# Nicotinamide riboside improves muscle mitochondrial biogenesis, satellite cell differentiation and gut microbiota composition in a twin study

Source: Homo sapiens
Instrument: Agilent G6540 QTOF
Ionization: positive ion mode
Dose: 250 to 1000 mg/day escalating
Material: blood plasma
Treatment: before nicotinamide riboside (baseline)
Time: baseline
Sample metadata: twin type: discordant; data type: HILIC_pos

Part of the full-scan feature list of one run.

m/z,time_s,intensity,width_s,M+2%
1195.822,25,4.3e3,2,-
515.415,26,1.3e6,2,9
532.441,26,1.2e6,2,9
663.457,26,9.2e5,2,7
537.396,26,5.7e4,2,9
604.462,26,5.2e4,2,11
553.370,26,2.8e4,3,17
329.215,26,2.1e4,2,-
621.312,26,2.1e4,2,-
647.459,26,1.4e4,3,13
707.492,26,1.3e4,2,-
499.437,26,1.2e4,2,-
750.409,26,9.5e3,2,-
546.455,26,6.3e3,4,-
721.509,26,6.1e3,2,-
801.555,26,4.2e3,2,-
587.438,26,3.8e3,3,-
872.769,26,3.6e3,3,-
347.226,26,3.4e3,2,-
870.755,26,3.0e3,2,-
543.447,26,2.8e3,2,-
896.769,26,2.6e3,2,-
898.784,26,2.6e3,2,-
681.486,26,2.4e3,2,-
431.179,26,5.0e4,2,-
531.409,26,3.7e4,2,-
430.379,26,3.5e4,3,-
429.373,26,2.5e4,2,-
637.307,26,1.6e4,2,-
654.334,26,1.4e4,2,-
473.319,26,1.2e4,2,-
566.411,26,7.5e3,2,-
565.406,26,6.0e3,2,-
530.311,26,4.7e3,2,-
445.368,26,4.5e3,2,-
571.451,26,3.8e3,3,-
874.785,26,3.0e3,4,-
550.415,26,2.6e3,2,-
279.159,26,2.3e3,4,-
338.343,27,1.5e5,2,-
622.308,27,4.8e4,2,17
714.369,27,2.5e4,2,-
226.181,27,2.4e4,2,-
228.196,27,2.2e4,4,-
742.401,27,2.1e4,2,-
369.352,27,1.5e4,2,-
551.425,27,1.2e4,2,21
244.192,27,9.0e3,3,-
728.384,27,7.9e3,2,-
399.251,27,6.4e3,2,-
694.329,27,6.3e3,2,-
401.342,27,6.0e3,2,-
639.190,27,4.1e3,2,-
208.169,27,4.0e3,4,-
756.416,27,3.1e3,2,-
466.243,27,2.7e3,2,-
630.327,27,2.4e3,4,-
416.365,27,2.3e3,2,-
574.334,27,2.3e3,3,-
568.297,27,2.5e6,2,6
585.272,27,1.4e6,2,7
640.318,27,1.4e5,2,7
584.264,27,1.1e5,3,-
299.140,27,9.0e4,2,-
816.423,27,7.1e4,2,12
392.192,27,6.6e4,2,4
577.483,27,4.2e4,2,30
575.467,27,2.2e4,2,-
312.159,27,2.1e4,2,-
281.248,27,2.0e4,2,-
595.493,27,1.7e4,2,26
279.232,27,1.5e4,2,-
595.307,27,1.4e4,2,-
581.239,27,1.4e4,2,-
436.219,27,1.3e4,2,-
299.258,27,1.2e4,2,-
583.255,27,1.1e4,2,-
380.337,27,9.4e3,3,-
464.212,27,9.2e3,2,-
524.272,27,8.9e3,2,-
593.478,27,8.8e3,2,-
177.055,27,7.7e3,2,-
450.234,27,6.1e3,2,-
386.217,27,6.1e3,2,-
557.455,27,5.9e3,2,-
223.097,27,5.8e3,3,-
99.044,27,5.7e3,2,-
888.443,27,5.6e3,2,-
475.297,27,5.6e3,4,-
591.463,27,5.6e3,2,-
551.270,27,5.4e3,2,-
619.495,27,4.8e3,2,-
712.339,27,4.7e3,2,-
641.545,27,4.2e3,2,-
607.253,27,3.5e3,3,-
342.192,27,3.3e3,3,-
492.322,27,3.3e3,4,-
549.449,27,3.2e3,4,-
277.216,27,3.2e3,3,-
870.434,27,2.9e3,2,-
623.226,27,2.6e3,3,-
474.271,27,2.4e3,4,-
149.023,27,2.4e3,3,-
315.253,27,2.3e3,3,-
286.144,28,3.1e5,2,-
320.171,28,8.5e4,2,-
521.421,28,1.1e4,2,-
424.364,28,1.0e4,2,-
468.389,28,9.7e3,3,-
415.212,28,8.9e3,2,-
295.227,28,8.4e3,3,-
417.229,28,7.7e3,2,-
556.296,28,6.8e3,2,-
297.242,28,6.3e3,4,-
300.289,28,6.2e3,2,-
698.360,28,5.9e3,2,-
496.276,28,5.8e3,2,-
198.186,28,5.7e3,2,-
158.154,28,5.3e3,13,-
550.629,28,4.2e3,2,-
540.303,28,3.5e3,2,-
303.144,28,3.4e3,3,-
313.238,28,3.2e3,3,-
363.311,28,2.6e3,3,-
330.263,28,2.6e3,2,-
522.598,29,1.4e4,2,-
494.566,29,1.1e4,2,-
324.203,29,8.7e3,2,-
315.134,29,7.6e3,4,-
432.239,29,7.4e3,2,-
512.416,29,7.0e3,4,-
315.195,29,6.5e3,4,-
556.442,29,4.9e3,4,-
716.403,29,4.6e3,2,-
600.468,29,3.1e3,5,-
387.194,29,7.9e4,2,-
207.159,29,7.8e4,2,-
431.316,29,1.8e4,2,-
200.165,29,1.6e4,2,-
431.231,29,1.4e4,2,-
224.186,29,1.3e4,2,-
109.101,29,9.8e3,2,-
131.107,29,9.2e3,2,-
73.065,29,6.8e3,2,-
804.458,29,4.1e3,2,-
752.373,29,2.4e3,6,-
448.218,29,2.4e3,2,-
639.326,29,2.3e3,6,-
182.058,30,1.9e4,2,-
655.316,30,1.4e4,2,-
338.182,30,1.1e4,2,-
165.031,30,1.0e4,2,-
406.207,30,5.5e3,2,-
165.128,30,3.3e3,2,-
512.270,30,2.7e3,6,-
152.108,30,2.3e3,3,-
514.286,31,8.4e4,2,5
249.134,31,3.5e4,2,-
762.412,31,6.0e3,2,-
136.112,31,5.4e3,13,-
322.186,31,3.7e3,2,-
470.259,31,3.6e3,2,-
536.271,31,3.1e3,2,-
266.160,31,3.6e4,2,-
312.362,31,4.6e3,2,-
547.219,31,3.9e3,4,-
433.331,31,2.2e3,4,-
211.145,32,2.2e4,3,-
452.215,32,3.3e3,2,-
111.117,32,2.8e3,2,-
285.125,32,2.5e3,2,-
301.119,32,2.4e3,5,-
561.290,32,2.4e3,2,-
396.223,32,5.1e3,2,-
223.118,32,4.4e3,4,-
193.143,32,3.1e3,2,-
582.276,32,2.6e3,3,-
284.332,32,2.6e3,2,-
195.088,33,8.3e5,2,1
363.217,33,1.5e4,3,-
138.067,33,1.0e4,2,-
331.190,33,3.1e3,2,-
198.053,34,6.3e4,2,-
181.027,34,3.8e4,2,-
197.129,34,1.4e4,2,-
225.064,34,1.2e4,2,-
370.207,34,7.3e3,2,-
239.080,34,2.9e3,2,-
595.349,34,5.6e3,2,-
202.087,34,3.6e3,2,-
294.111,35,4.9e3,2,-
442.162,35,4.1e3,2,-
114.091,35,2.2e6,2,-
227.176,35,2.3e5,2,-
79.054,35,5.4e3,2,-
96.081,35,5.1e3,2,-
69.070,35,4.1e3,4,-
776.540,35,3.0e3,3,-
583.255,36,2.7e4,2,-
220.146,36,7.2e3,2,-
210.222,36,5.2e3,2,-
349.140,36,3.6e3,2,-
158.118,36,2.3e3,3,-
582.245,36,2.2e3,2,-
278.191,37,2.0e5,2,2
333.145,37,1.5e4,4,-
294.185,37,8.3e3,2,-
233.132,37,2.8e3,2,-
128.107,37,2.1e4,2,-
325.172,37,2.0e4,2,-
267.144,37,1.1e4,2,-
284.171,37,1.1e4,2,-
146.118,37,1.1e4,2,-
132.102,37,3.4e3,4,-
460.275,38,1.8e4,2,-
103.955,38,2.7e3,5,-
585.270,38,3.4e4,3,7
584.263,38,3.3e4,3,-
665.246,38,2.2e4,3,10
144.102,38,1.3e4,2,-
166.159,38,1.2e4,3,-
144.982,38,8.9e3,5,-
144.175,38,6.3e3,2,-
538.483,38,6.3e3,2,-
228.196,38,4.2e3,3,-
184.206,38,3.2e3,4,-
540.495,38,2.7e3,2,-
100.075,39,9.8e4,2,-
181.072,39,4.2e4,4,-
264.175,39,4.0e4,2,-
876.682,39,5.8e3,2,-
851.670,39,5.2e3,2,-
878.698,39,5.1e3,2,-
844.620,39,4.3e3,2,-
874.667,39,4.2e3,2,-
169.097,39,3.2e3,2,-
794.606,40,5.9e5,2,29
792.591,40,2.7e5,2,-
818.607,40,1.5e5,2,-
791.578,40,4.7e4,2,-
854.569,40,4.3e4,2,-
856.582,40,3.0e4,2,-
816.591,40,2.2e4,2,-
858.598,40,1.7e4,2,-
228.232,40,1.0e4,3,-
862.631,40,9.2e3,2,-
846.635,40,8.2e3,2,-
860.613,40,7.9e3,2,-
810.599,40,1.7e6,2,21
834.601,40,5.9e5,2,-
768.589,40,3.6e5,2,16
766.575,40,3.4e5,2,-
832.584,40,2.0e5,2,-
830.569,40,8.4e4,2,-
130.159,40,3.8e4,2,-
764.558,40,3.1e4,2,-
1576.161,40,2.8e4,2,-
829.556,40,6.5e3,2,-
782.568,41,3.7e6,4,-
806.568,41,1.8e6,2,-
808.583,41,1.4e6,2,-
1564.128,41,1.5e5,2,107
1593.161,41,9.7e4,2,49
804.552,41,6.7e4,2,-
742.572,41,3.8e4,2,-
1550.147,41,1.5e4,2,83
1580.179,41,7.3e3,2,25
428.371,41,6.1e3,2,-
784.582,42,1.7e6,2,-
786.599,42,1.2e6,3,18
780.553,42,1.0e6,2,-
1540.128,42,2.2e5,2,-
1538.112,42,6.7e4,2,-
184.073,42,2.9e4,4,-
426.356,42,2.3e4,2,-
1526.130,42,6.8e3,5,107
1524.130,42,4.1e3,3,-
740.554,42,2.4e3,2,-
716.555,42,2.3e3,3,-
758.569,42,5.6e6,2,-
760.583,42,2.6e6,2,9
732.554,42,6.5e5,3,16
756.554,42,5.2e5,2,-
1516.131,42,2.8e5,2,101
730.538,42,1.3e5,2,-
1490.113,42,6.2e4,2,69
1514.113,42,5.9e4,2,-
754.537,42,4.5e4,2,-
746.572,42,3.8e4,2,-
400.342,42,2.7e4,2,-
773.587,42,1.7e4,2,-
1488.096,42,1.5e4,2,-
1513.101,42,1.2e4,2,-
125.000,42,5.4e3,3,-
1502.126,42,4.4e3,2,-
1505.133,42,3.9e3,2,-
1500.111,42,2.2e3,7,-
706.537,43,5.3e4,2,9
185.129,43,4.4e4,2,-
704.522,43,3.5e4,2,-
195.123,43,2.3e4,4,-
372.310,43,1.9e4,2,-
678.506,43,1.3e4,2,7
398.327,43,9.9e3,2,-
1464.096,43,7.7e3,2,57
1462.080,43,5.1e3,2,-
394.295,43,4.9e3,2,-
212.148,43,4.1e3,4,-
123.055,43,3.4e3,4,-
396.310,43,3.2e3,2,-
564.357,43,3.0e3,2,-
608.383,43,2.7e3,2,-
1487.088,43,2.6e3,2,-
520.332,43,2.5e3,3,-
126.091,43,2.3e3,2,-
359.298,43,2.2e3,3,-
370.296,43,4.8e4,2,-
294.186,43,2.4e4,2,-
750.544,43,1.9e4,2,-
1342.835,43,1.4e4,2,78
724.528,43,1.3e4,2,-
122.096,43,6.8e3,16,-
151.096,43,5.9e3,4,-
753.558,43,5.1e3,4,-
392.280,43,4.9e3,2,-
1366.834,43,4.7e3,2,92
1508.107,43,4.4e3,2,-
722.515,43,3.7e3,2,-
650.475,43,2.8e3,2,-
1534.140,43,2.7e3,6,-
168.123,43,2.2e3,3,-
585.271,44,4.6e4,2,8
184.170,44,2.6e4,2,-
368.280,44,1.7e4,2,-
114.091,44,1.0e4,8,-
356.280,44,8.9e3,3,-
798.569,44,8.2e3,4,-
726.542,44,5.8e3,2,-
800.581,44,4.9e3,3,-
802.593,44,2.4e3,4,-
344.280,45,3.7e4,2,-
764.525,45,2.6e4,2,-
774.570,45,1.4e4,4,109
142.159,45,3.0e3,2,-
1523.096,45,2.7e3,3,-
1525.105,45,2.6e3,2,-
700.529,45,2.2e3,3,45
342.264,45,5.3e4,3,-
740.523,45,1.5e4,3,-
136.112,45,5.0e3,4,-
366.265,45,4.7e3,4,-
738.508,45,4.2e3,3,-
424.360,45,2.7e3,9,-
139.123,45,2.4e3,4,-
742.559,46,6.5e3,3,-
745.572,46,5.3e3,5,-
138.128,46,4.9e3,3,-
748.548,46,4.0e3,2,-
330.264,46,3.2e3,4,-
213.099,46,3.1e3,6,-
280.170,46,3.1e4,2,-
262.160,46,2.6e3,3,-
716.523,47,6.1e3,4,-
340.249,47,5.4e3,4,-
796.528,47,2.8e3,7,-
125.107,47,2.8e3,6,-
416.351,48,2.6e3,2,-
452.394,48,2.4e3,44,-
316.249,49,1.0e5,4,2
328.248,49,2.5e4,4,13
116.071,49,2.5e3,4,-
153.066,49,4.8e5,4,1
140.143,49,1.4e4,4,-
663.454,49,2.7e3,18,-
338.233,50,4.0e3,4,-
146.081,50,4.0e3,3,-
86.060,50,2.3e3,2,-
136.039,51,3.4e4,2,-
394.353,51,4.3e3,43,-
124.087,51,3.8e3,39,-
174.149,51,4.8e4,2,-
314.233,51,4.5e4,4,-
284.171,51,1.0e4,2,-
267.144,51,6.9e3,2,-
424.363,51,2.7e3,39,-
190.144,52,4.3e3,2,-
183.113,52,3.9e3,3,-
198.128,52,3.3e3,13,-
360.127,52,3.0e3,5,-
158.154,52,2.8e3,19,-
172.133,52,2.2e3,3,-
124.112,53,3.5e3,3,-
442.353,53,3.8e3,6,-
339.345,53,3.6e3,32,-
184.170,54,8.9e4,3,-
312.217,54,1.4e4,3,-
160.097,54,3.3e3,2,-
811.669,54,4.4e4,6,-
813.683,54,2.5e4,6,16
482.405,54,4.0e3,47,-
